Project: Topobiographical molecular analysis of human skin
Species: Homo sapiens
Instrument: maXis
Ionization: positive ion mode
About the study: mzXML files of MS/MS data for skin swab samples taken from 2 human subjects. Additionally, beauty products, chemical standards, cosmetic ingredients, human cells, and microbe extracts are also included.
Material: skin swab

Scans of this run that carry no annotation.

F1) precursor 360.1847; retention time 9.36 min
{"moz": [105.034,106.042,107.968,163.033,163.076,164.078,215.173,228.073,258.051,298.293,333.251],
 "intensity": [2166,984,1771,866,10000,551,906,827,748,906,906]}

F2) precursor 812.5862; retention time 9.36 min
{"moz": [115.076,115.112,117.091,173.152,231.193,233.177,271.209,801.087,801.606,803.898,809.617,810.117,810.621,812.596],
 "intensity": [646,2444,889,1475,1313,1091,626,728,848,808,6548,10000,5068,6768]}

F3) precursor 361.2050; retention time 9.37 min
{"moz": [105.034,106.035,107.970,163.076,164.081,190.900,201.160,219.146,226.960],
 "intensity": [5444,1603,801,10000,2405,1097,844,886,548]}

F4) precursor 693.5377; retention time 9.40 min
{"moz": [115.113,117.090,173.154,185.048,262.251,269.255,291.142,335.214,685.018,685.520,688.381,690.782,691.498,693.531],
 "intensity": [662,1018,1069,712,585,662,611,585,891,865,611,611,1145,10000]}

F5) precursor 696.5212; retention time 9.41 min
{"moz": [115.110,117.087,174.141,189.149,193.162,241.199,275.885,536.481,642.875,676.659,693.530,694.030,694.535,696.512],
 "intensity": [2416,932,1187,1017,975,1271,1060,1017,975,1398,8223,10000,3518,4788]}

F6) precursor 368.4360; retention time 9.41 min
{"moz": [117.089,170.127,216.923,268.978,300.218,353.306,365.136,366.136,366.368],
 "intensity": [1958,1958,2268,2061,1958,2268,2784,10000,1958]}

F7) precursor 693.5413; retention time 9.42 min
{"moz": [101.101,115.111,118.095,141.111,173.153,233.174,301.708,368.255,385.812,685.009,685.521,690.577,691.559,693.532],
 "intensity": [463,575,447,479,1837,751,431,431,495,607,1086,431,511,10000]}

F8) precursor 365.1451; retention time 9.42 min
{"moz": [151.096,167.922,243.098,303.153,320.054,320.271],
 "intensity": [5883,6474,10000,5589,5589,6474]}

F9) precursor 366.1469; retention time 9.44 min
{"moz": [123.939,158.966,207.131,242.846,243.097,250.153,319.254,321.860,329.217,363.085,364.294],
 "intensity": [6334,7995,6667,6334,5000,6999,6667,6667,7663,10000,6999]}

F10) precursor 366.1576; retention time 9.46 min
{"moz": [235.242,243.103],
 "intensity": [5591,10000]}

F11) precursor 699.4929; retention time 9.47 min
{"moz": [115.112,173.155,231.192,233.189,371.232,487.313,563.376,687.995,696.010,696.514,696.588,697.011,697.516,699.490],
 "intensity": [691,836,461,364,364,388,424,376,7236,10000,388,6279,2400,3140]}

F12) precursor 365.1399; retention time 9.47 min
{"moz": [149.022,226.950,243.101,347.314,348.338,363.252,365.136],
 "intensity": [160,126,177,143,152,160,10000]}

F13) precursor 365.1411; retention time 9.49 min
{"moz": [107.969,217.137,226.951,243.100,249.156,312.045,322.155,349.237],
 "intensity": [8261,8696,10000,7391,8261,9565,9130,8261]}

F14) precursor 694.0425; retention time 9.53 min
{"moz": [115.111,117.090,173.154,174.159,231.193,233.173,269.720,429.279,685.018,685.517,686.021,686.518,687.993,694.034],
 "intensity": [835,396,1803,279,449,313,357,264,909,552,391,313,459,10000]}

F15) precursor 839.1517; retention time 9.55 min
{"moz": [115.110,117.088,175.134,231.193,262.197,289.232,291.220,485.353,511.337,672.442,699.490,791.427,830.106,836.628],
 "intensity": [9523,10000,7856,5000,5474,5235,5000,5951,5474,7614,6189,5235,8811,6189]}

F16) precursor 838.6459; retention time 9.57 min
{"moz": [115.071,115.112,173.154,227.197,231.195,244.165,291.223,482.367,783.360,795.565,836.286,836.605,836.948,838.640],
 "intensity": [860,1720,764,764,1433,892,1146,1179,764,732,732,988,828,10000]}

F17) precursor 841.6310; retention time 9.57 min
{"moz": [101.097,115.112,117.089,141.093,165.118,173.154,175.129,214.130,377.203,587.463,835.660,838.636,839.133,839.633],
 "intensity": [806,1428,2197,806,842,2197,1318,842,806,806,952,7471,10000,4358]}

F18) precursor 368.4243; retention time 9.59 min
{"moz": [135.116,170.091,193.110,254.883,299.196,326.312,341.317,365.138,366.139,368.426],
 "intensity": [307,339,307,323,339,307,307,258,3037,10000]}

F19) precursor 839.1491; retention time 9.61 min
{"moz": [115.112,117.092,173.153,175.134,231.193,233.178,234.179,309.256,465.337,792.283,830.109,835.304,837.560,839.139],
 "intensity": [1983,1137,2770,670,991,1719,1224,670,1166,933,758,758,1050,10000]}

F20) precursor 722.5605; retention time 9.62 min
{"moz": [115.111,117.092,173.154,214.153,501.748,554.109,705.500,706.510,714.534,718.626,719.525,720.588,720.635,722.552],
 "intensity": [1377,667,1011,559,602,559,1635,516,1312,817,968,839,882,10000]}

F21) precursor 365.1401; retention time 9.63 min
{"moz": [129.071,151.100,158.967,166.077,183.111,243.098,278.875,319.286,362.290,365.137],
 "intensity": [275,304,217,246,333,231,275,275,304,10000]}

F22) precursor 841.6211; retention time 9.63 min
{"moz": [117.090,173.153,175.131,185.130,231.192,311.219,351.224,371.236,582.928,831.624,838.635,839.139,839.637,841.613],
 "intensity": [1013,1506,1299,1065,2052,753,675,987,649,831,10000,6597,4417,5039]}

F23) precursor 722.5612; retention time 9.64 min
{"moz": [115.109,117.092,173.153,174.158,231.198,283.266,523.643,705.488,706.513,707.505,714.035,719.615,720.533,722.553],
 "intensity": [1099,942,628,455,706,518,439,581,879,471,581,455,581,10000]}

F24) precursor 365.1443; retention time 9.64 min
{"moz": [101.065,107.966,115.056,115.082,129.985,149.025,243.098,252.861,253.130],
 "intensity": [9615,7308,10000,10000,8846,7308,6923,7308,7308]}

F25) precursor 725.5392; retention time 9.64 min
{"moz": [115.111,117.091,173.152,233.171,381.373,425.334,453.221,705.488,706.503,714.042,722.552,723.055,723.554,725.534],
 "intensity": [1034,713,749,695,570,731,731,1016,660,731,5562,10000,2300,4600]}

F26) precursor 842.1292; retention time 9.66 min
{"moz": [115.113,117.090,159.138,173.153,175.133,231.195,233.173,838.293,838.633,838.960,839.133,839.635,840.141,842.119],
 "intensity": [2534,1526,775,2722,704,869,1033,822,6523,657,10000,5986,3499,2864]}

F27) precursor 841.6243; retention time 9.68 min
{"moz": [115.110,117.090,173.154,175.131,233.176,309.259,429.285,601.405,671.687,830.126,838.634,839.139,839.638,841.612],
 "intensity": [675,933,1816,595,948,450,498,482,579,450,7812,10000,5513,5786]}

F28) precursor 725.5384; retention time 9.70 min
{"moz": [115.112,117.092,173.153,174.159,231.197,269.722,347.282,714.034,714.544,722.551,722.700,723.054,723.555,725.531],
 "intensity": [395,624,1600,319,589,471,312,582,402,9209,381,10000,4497,5059]}

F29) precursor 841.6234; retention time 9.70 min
{"moz": [115.110,117.091,173.153,175.134,231.200,234.182,269.718,289.238,825.649,838.636,839.134,839.374,839.641,841.614],
 "intensity": [806,998,3147,979,672,691,959,729,806,7314,10000,672,6797,8735]}

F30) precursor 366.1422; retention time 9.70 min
{"moz": [151.097,233.179,243.099,366.138],
 "intensity": [2150,2150,4193,10000]}

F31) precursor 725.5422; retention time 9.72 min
{"moz": [115.111,117.091,173.154,174.160,175.137,231.195,233.175,714.045,714.548,722.553,722.942,723.055,723.556,725.533],
 "intensity": [1135,594,1504,361,451,895,857,504,1406,10000,376,7383,5000,6348]}

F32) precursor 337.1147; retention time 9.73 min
{"moz": [136.082,223.134,293.106,335.187,335.230],
 "intensity": [6784,6784,6784,10000,6068]}

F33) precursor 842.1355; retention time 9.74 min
{"moz": [115.111,117.089,173.154,175.133,231.194,233.175,269.724,306.732,838.633,839.138,839.637,839.866,840.142,840.630],
 "intensity": [1772,1690,3762,1145,1172,1935,1336,818,8722,10000,6871,926,2808,899]}

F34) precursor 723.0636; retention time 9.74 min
{"moz": [115.111,117.091,173.154,175.129,231.196,233.173,291.215,579.357,685.435,705.510,714.042,714.546,717.020,723.053],
 "intensity": [1172,1097,2290,289,578,563,482,289,334,571,526,423,304,10000]}

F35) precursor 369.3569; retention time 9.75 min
{"moz": [109.104,121.102,125.135,147.117,158.956,159.117,161.132,203.184,216.921,233.220,273.256,287.207,309.217,367.144],
 "intensity": [6190,5953,4522,10000,4763,4763,6190,4763,5953,4763,4763,4522,4763,9525]}

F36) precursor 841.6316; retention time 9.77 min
{"moz": [115.112,117.091,173.155,231.195,232.201,261.923,561.373,782.332,830.123,830.629,838.358,838.637,839.139,839.642],
 "intensity": [1003,677,1680,451,326,338,376,363,388,514,464,6743,10000,4761]}

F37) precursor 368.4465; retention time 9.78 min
{"moz": [200.954,212.992,301.094,301.213,324.852,348.287,366.140],
 "intensity": [3278,3114,3278,2622,3278,3278,10000]}

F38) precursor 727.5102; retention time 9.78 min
{"moz": [115.109,117.092,233.174,272.193,591.499,621.432,723.550,724.054,724.559,724.632,725.032,725.136,725.533,727.512],
 "intensity": [700,1328,790,557,592,664,1365,898,1346,592,10000,934,8599,5459]}

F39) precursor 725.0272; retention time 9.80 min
{"moz": [115.109,117.093,159.141,173.153,174.144,231.189,592.496,665.713,679.496,705.493,714.036,722.552,723.053,725.029],
 "intensity": [969,672,594,969,422,562,438,469,469,875,922,10000,6499,5420]}

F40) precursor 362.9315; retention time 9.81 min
{"moz": [105.036,107.966,141.114,149.022,158.964,163.076,164.081,165.083,226.950,243.098,294.933,300.866,319.282],
 "intensity": [1975,3210,2346,2593,6050,10000,2469,2964,4814,5063,2715,2346,2346]}

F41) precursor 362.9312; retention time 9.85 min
{"moz": [158.965,163.074,164.079,226.955,296.191,361.182],
 "intensity": [3384,5386,6616,10000,3230,4153]}
